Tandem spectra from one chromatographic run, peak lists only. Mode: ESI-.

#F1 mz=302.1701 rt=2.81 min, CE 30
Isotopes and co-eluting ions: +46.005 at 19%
302.1678 | 1000
218.0744 | 71
286.1371 | 48
97.0659 | 28
217.0722 | 24

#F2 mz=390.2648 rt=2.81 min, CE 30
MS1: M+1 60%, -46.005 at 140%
59.0138 | 1000
82.8970 | 521
287.2993 | 509
98.0262 | 501

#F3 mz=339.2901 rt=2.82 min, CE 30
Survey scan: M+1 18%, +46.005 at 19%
339.2909 | 1000
106.0502 | 62

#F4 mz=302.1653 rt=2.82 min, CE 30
302.1679 | 1000
218.0739 | 75
286.1371 | 62
59.0138 | 48
217.0725 | 40
179.8978 | 23
138.9179 | 22
212.0058 | 21

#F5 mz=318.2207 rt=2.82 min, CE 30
59.0139 | 1000
235.9746 | 365
175.2358 | 316
164.9342 | 309
72.2911 | 300
237.5036 | 299
84.5566 | 280
73.6835 | 255

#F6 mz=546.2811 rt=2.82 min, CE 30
267.2324 | 1000
464.2777 | 147
62.7774 | 84
138.3985 | 80
141.6467 | 76

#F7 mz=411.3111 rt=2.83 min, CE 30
105.4898 | 1000
75.9206 | 991
77.0180 | 991
301.6155 | 981

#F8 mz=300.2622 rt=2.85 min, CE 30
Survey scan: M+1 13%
300.2626 | 1000
217.0716 | 292
285.1349 | 231
59.0137 | 69
182.9330 | 30
217.9028 | 29
100.1179 | 28

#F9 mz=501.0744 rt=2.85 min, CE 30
501.0760 | 1000
353.0376 | 667
284.9750 | 545
59.0140 | 339
305.2490 | 337
220.2465 | 189
199.1718 | 176
54.0035 | 174
79.9986 | 157

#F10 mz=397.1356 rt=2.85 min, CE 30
225.0078 | 1000
78.9188 | 213
356.9608 | 101
94.9428 | 90
59.0141 | 88

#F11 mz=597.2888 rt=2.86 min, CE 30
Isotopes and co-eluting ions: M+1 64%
273.9941 | 1000
110.8800 | 976
64.7290 | 925
215.4463 | 866
72.6023 | 825
64.5599 | 812
133.7558 | 778
292.0768 | 775

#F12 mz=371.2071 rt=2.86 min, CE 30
59.0138 | 1000
87.0092 | 535
155.9537 | 404
296.9645 | 376
124.8687 | 354

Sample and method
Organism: Caenorhabditis elegans
Instrument: Thermo Orbitrap ID-X Tribrid
Study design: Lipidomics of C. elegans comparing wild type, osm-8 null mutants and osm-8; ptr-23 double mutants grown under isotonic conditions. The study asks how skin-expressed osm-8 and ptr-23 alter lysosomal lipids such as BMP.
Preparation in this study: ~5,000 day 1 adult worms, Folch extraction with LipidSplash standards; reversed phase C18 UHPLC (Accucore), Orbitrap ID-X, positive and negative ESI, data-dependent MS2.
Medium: NGM plates with OP50, 51 mM NaCl
Genotype: wild type
Time: day 1 adult
Material: whole worms (day 1 adults)
Method: negative mode lipidomics, C18
Data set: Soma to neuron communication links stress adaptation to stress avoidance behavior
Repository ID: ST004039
